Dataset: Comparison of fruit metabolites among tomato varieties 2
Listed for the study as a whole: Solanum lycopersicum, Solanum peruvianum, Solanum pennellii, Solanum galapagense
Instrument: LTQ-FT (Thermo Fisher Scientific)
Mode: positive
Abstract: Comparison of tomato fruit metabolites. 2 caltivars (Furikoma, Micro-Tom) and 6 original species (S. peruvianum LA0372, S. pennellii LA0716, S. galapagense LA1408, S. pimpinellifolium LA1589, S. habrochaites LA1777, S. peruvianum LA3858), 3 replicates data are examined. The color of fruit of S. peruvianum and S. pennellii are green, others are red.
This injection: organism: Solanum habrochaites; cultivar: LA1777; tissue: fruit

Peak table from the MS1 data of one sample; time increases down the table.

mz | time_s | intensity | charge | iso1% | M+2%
549.209 | 985 | 9.8e5 | 1 | 27 | -
689.231 | 985 | 6.2e5 | 1 | 34 | 7
345.118 | 985 | 5.2e5 | 1 | 13 | -
378.036 | 985 | 3.3e5 | 1 | 15 | -
507.172 | 985 | 2.4e5 | 1 | 17 | -
246.124 | 985 | 2.0e5 | - | - | -
893.324 | 985 | 2.0e5 | 1 | 37 | -
549.200 | 985 | 1.5e5 | 1 | 23 | -
362.145 | 985 | 1.3e5 | 1 | 14 | -
851.287 | 985 | 1.1e5 | - | - | -
706.258 | 985 | 1.0e5 | 1 | 29 | -
205.098 | 987 | 3.1e5 | 1 | 14 | -
789.321 | 988 | 1.4e5 | - | - | -
445.208 | 990 | 1.8e5 | - | - | -
265.154 | 992 | 1.6e5 | - | - | -
554.187 | 992 | 1.0e5 | - | - | -
207.149 | 995 | 7.1e5 | - | - | -
265.155 | 997 | 6.7e5 | - | - | -
690.180 | 998 | 1.8e5 | 1 | 25 | -
207.149 | 1000 | 1.8e6 | 1 | 14 | -
413.291 | 1000 | 1.8e5 | - | - | -
431.118 | 1001 | 1.4e5 | - | - | -
207.149 | 1003 | 1.1e6 | 1 | 24 | -
810.415 | 1004 | 1.8e5 | 2 | 85 | -
431.119 | 1004 | 1.2e5 | - | - | -
235.181 | 1017 | 3.0e5 | - | - | -
319.152 | 1017 | 1.8e5 | - | - | -
345.118 | 1019 | 4.1e5 | 1 | 12 | -
1033.347 | 1019 | 2.9e5 | 1 | 48 | 16
362.145 | 1019 | 1.2e5 | 1 | 20 | -
689.229 | 1021 | 2.3e6 | 1 | 32 | 7
689.215 | 1021 | 2.9e5 | 1 | 27 | 4
706.258 | 1021 | 1.9e5 | 1 | 25 | -
507.172 | 1021 | 1.8e5 | 1 | 15 | -
554.188 | 1025 | 1.8e5 | 1 | 28 | -
235.181 | 1029 | 3.2e5 | - | - | -
717.263 | 1035 | 7.9e5 | 1 | 33 | -
734.290 | 1035 | 3.6e5 | 1 | 24 | -
376.161 | 1035 | 3.1e5 | 1 | 14 | -
521.188 | 1035 | 2.7e5 | 1 | 19 | -
1075.394 | 1035 | 1.9e5 | - | - | -
359.135 | 1035 | 1.9e5 | 1 | 11 | -
555.209 | 1035 | 1.8e5 | 1 | 17 | -
967.415 | 1035 | 9.4e4 | 1 | 44 | -
664.346 | 1037 | 1.4e5 | - | - | -
353.218 | 1037 | 1.0e5 | - | - | -
701.231 | 1039 | 1.8e5 | - | - | -
408.181 | 1039 | 8.7e4 | - | - | -
343.103 | 1041 | 4.3e5 | 1 | 14 | -
612.193 | 1045 | 1.6e5 | 1 | 22 | -
235.181 | 1048 | 2.7e5 | 1 | 17 | -
327.108 | 1050 | 1.1e5 | - | - | -
810.417 | 1057 | 1.8e5 | 2 | 87 | -
469.245 | 1057 | 1.1e5 | 1 | 23 | -
300.108 | 1059 | 1.3e5 | - | - | -
554.188 | 1061 | 1.3e5 | 1 | 25 | -
235.181 | 1064 | 3.2e5 | - | - | -
372.130 | 1069 | 1.0e5 | 1 | 15 | -
217.155 | 1069 | 8.7e4 | - | - | -
355.102 | 1070 | 6.8e6 | 1 | 13 | 1
356.103 | 1070 | 1.9e5 | - | - | -
726.226 | 1070 | 1.2e5 | 1 | 27 | -
709.200 | 1070 | 1.1e5 | 1 | 29 | -
504.271 | 1073 | 3.9e5 | 1 | 25 | -
355.105 | 1078 | 7.0e5 | - | - | -
374.145 | 1080 | 1.0e5 | - | - | -
447.151 | 1081 | 1.3e5 | - | - | -
431.229 | 1081 | 1.1e5 | 1 | 23 | -
415.124 | 1087 | 2.4e5 | 1 | 16 | -
343.103 | 1091 | 1.5e5 | 1 | 12 | -
376.038 | 1093 | 3.6e5 | - | - | -
447.187 | 1095 | 1.7e5 | 1 | 16 | -
448.161 | 1099 | 9.7e4 | - | - | -
429.213 | 1103 | 1.2e5 | - | - | -
635.809 | 1107 | 2.2e5 | - | - | -
814.462 | 1107 | 2.1e5 | - | - | -
376.039 | 1113 | 3.8e5 | 1 | 3 | -
235.181 | 1113 | 3.4e5 | - | - | -
697.201 | 1113 | 1.7e5 | 1 | 29 | -
380.033 | 1113 | 1.1e5 | 1 | 17 | -
355.103 | 1114 | 2.9e5 | 1 | 16 | -
445.135 | 1116 | 5.9e5 | 1 | 17 | -
373.114 | 1116 | 2.3e5 | 1 | 16 | -
445.129 | 1116 | 9.4e4 | 1 | 18 | -
713.230 | 1118 | 1.2e6 | 1 | 36 | 7
236.092 | 1118 | 2.7e5 | - | - | -
357.119 | 1118 | 1.7e5 | 1 | 13 | -
195.065 | 1118 | 1.4e5 | - | - | -
374.145 | 1118 | 1.0e5 | - | - | -
387.202 | 1120 | 7.3e5 | 1 | 19 | -
387.197 | 1120 | 9.7e4 | - | - | -
594.140 | 1124 | 1.0e5 | - | - | -
432.151 | 1128 | 1.9e5 | 1 | 19 | -
370.186 | 1128 | 1.1e5 | - | - | -
447.150 | 1130 | 2.1e5 | 1 | 17 | -
235.181 | 1131 | 3.4e5 | - | - | -
385.114 | 1133 | 8.9e4 | - | - | -
569.188 | 1135 | 3.1e5 | - | - | -
486.198 | 1139 | 1.9e6 | 1 | 18 | 2
486.190 | 1139 | 3.0e5 | 1 | 19 | -
503.226 | 1139 | 1.4e5 | 1 | 18 | -
418.282 | 1139 | 9.2e4 | - | - | -
627.157 | 1140 | 2.8e6 | 1 | 27 | 5
743.206 | 1144 | 9.9e5 | 1 | 34 | 8
612.194 | 1144 | 1.9e5 | - | - | -
235.181 | 1145 | 3.2e5 | 1 | 13 | -
417.176 | 1148 | 2.2e5 | 1 | 14 | -
513.255 | 1150 | 9.3e4 | - | - | -
591.266 | 1153 | 1.9e5 | 1 | 31 | -
521.166 | 1153 | 1.1e5 | - | - | -
543.228 | 1155 | 2.9e5 | 1 | 26 | -
612.193 | 1160 | 5.5e5 | 1 | 22 | -
380.033 | 1160 | 9.9e4 | 1 | 15 | -
235.181 | 1166 | 3.0e5 | - | - | -
543.228 | 1167 | 2.1e5 | 1 | 25 | -
533.260 | 1167 | 1.0e5 | - | - | -
445.135 | 1169 | 3.6e5 | - | - | -
635.809 | 1173 | 8.1e5 | 2 | 60 | -
814.462 | 1173 | 7.8e5 | 1 | 41 | 8
1270.619 | 1173 | 4.4e5 | 1 | 77 | 22
669.206 | 1173 | 1.4e5 | 1 | 26 | -
652.409 | 1173 | 1.1e5 | - | - | -
502.292 | 1175 | 9.8e5 | 1 | 25 | -
502.284 | 1175 | 1.3e5 | 1 | 27 | -
235.181 | 1177 | 3.3e5 | 1 | 14 | -
533.260 | 1180 | 3.1e5 | 1 | 17 | -
457.156 | 1182 | 8.7e5 | 1 | 18 | -
638.268 | 1182 | 2.6e5 | 1 | 25 | -
457.150 | 1182 | 1.4e5 | 1 | 14 | -
325.114 | 1182 | 1.4e5 | - | - | -
339.108 | 1182 | 1.4e5 | - | - | -
475.168 | 1182 | 1.2e5 | - | - | -
1242.481 | 1182 | 8.6e4 | - | - | -
456.188 | 1184 | 2.4e5 | 1 | 21 | -
235.181 | 1186 | 3.5e5 | - | - | -
431.229 | 1186 | 1.3e5 | - | - | -
593.282 | 1186 | 1.2e5 | - | - | -
534.785 | 1188 | 4.5e5 | 2 | 62 | -
611.162 | 1188 | 4.4e5 | 1 | 28 | -
727.212 | 1188 | 2.9e5 | 1 | 29 | -
612.413 | 1188 | 2.8e5 | 1 | 23 | -
543.298 | 1188 | 2.0e5 | - | - | -
1068.566 | 1188 | 1.5e5 | 1 | 46 | -
641.173 | 1190 | 2.3e5 | - | - | -
757.222 | 1194 | 1.3e5 | - | - | -
525.779 | 1194 | 1.1e5 | 2 | 60 | -
429.213 | 1194 | 1.0e5 | - | - | -
594.403 | 1194 | 8.8e4 | - | - | -
554.782 | 1196 | 9.5e4 | - | - | -
597.146 | 1200 | 6.0e5 | 1 | 26 | -
532.223 | 1202 | 2.8e5 | 1 | 27 | -
504.282 | 1203 | 2.0e5 | 1 | 19 | -
575.272 | 1203 | 1.8e5 | 1 | 26 | -
413.219 | 1205 | 1.1e5 | - | - | -
611.162 | 1207 | 1.7e6 | 1 | 29 | 4
861.455 | 1207 | 3.2e5 | 1 | 43 | 9
611.150 | 1207 | 2.1e5 | 1 | 25 | -
251.165 | 1207 | 1.6e5 | - | - | -
1041.390 | 1207 | 1.3e5 | - | - | -
431.234 | 1207 | 1.2e5 | - | - | -
431.229 | 1209 | 1.6e6 | 1 | 23 | -
525.780 | 1209 | 3.3e5 | 2 | 54 | -
235.181 | 1209 | 3.1e5 | - | - | -
1050.558 | 1209 | 2.9e5 | 1 | 47 | 12
431.223 | 1209 | 2.5e5 | 1 | 16 | -
594.404 | 1209 | 2.4e5 | 1 | 30 | -
251.165 | 1209 | 1.5e5 | - | - | -
448.256 | 1209 | 1.3e5 | 1 | 19 | -
269.175 | 1209 | 1.1e5 | - | - | -
533.261 | 1211 | 2.8e5 | 1 | 20 | -
369.119 | 1212 | 1.1e5 | - | - | -
450.140 | 1214 | 2.5e6 | 1 | 20 | -
450.134 | 1214 | 3.3e5 | 1 | 23 | -
737.325 | 1221 | 1.5e5 | 1 | 27 | -
476.192 | 1223 | 3.2e5 | 1 | 23 | -
503.192 | 1225 | 2.3e5 | 1 | 26 | -
235.181 | 1227 | 3.5e5 | 1 | 15 | -
517.193 | 1229 | 2.9e5 | 1 | 22 | -
380.033 | 1229 | 1.0e5 | - | - | -
525.779 | 1234 | 6.4e5 | 2 | 53 | -
594.402 | 1234 | 4.5e5 | 1 | 35 | -
1050.554 | 1234 | 3.2e5 | 1 | 52 | 16
534.293 | 1234 | 9.3e4 | 2 | 52 | -
554.782 | 1240 | 5.6e5 | 2 | 54 | -
652.408 | 1240 | 4.2e5 | 1 | 41 | -
1108.562 | 1240 | 4.2e5 | 1 | 57 | 18
457.157 | 1240 | 9.5e4 | - | - | -
325.114 | 1246 | 1.7e5 | - | - | -
499.218 | 1248 | 4.7e5 | 1 | 25 | -
481.208 | 1248 | 2.5e5 | - | - | -
661.273 | 1248 | 9.9e4 | 1 | 29 | -
251.164 | 1249 | 1.8e5 | 1 | 24 | -
678.299 | 1249 | 1.1e5 | - | - | -
581.151 | 1251 | 7.2e5 | 1 | 27 | -
581.141 | 1251 | 1.3e5 | 1 | 24 | -
380.033 | 1251 | 1.2e5 | - | - | -
251.164 | 1253 | 3.2e5 | 1 | 14 | -
431.229 | 1253 | 1.8e5 | - | - | -
448.125 | 1255 | 1.2e5 | - | - | -
324.145 | 1257 | 4.1e5 | 1 | 14 | -
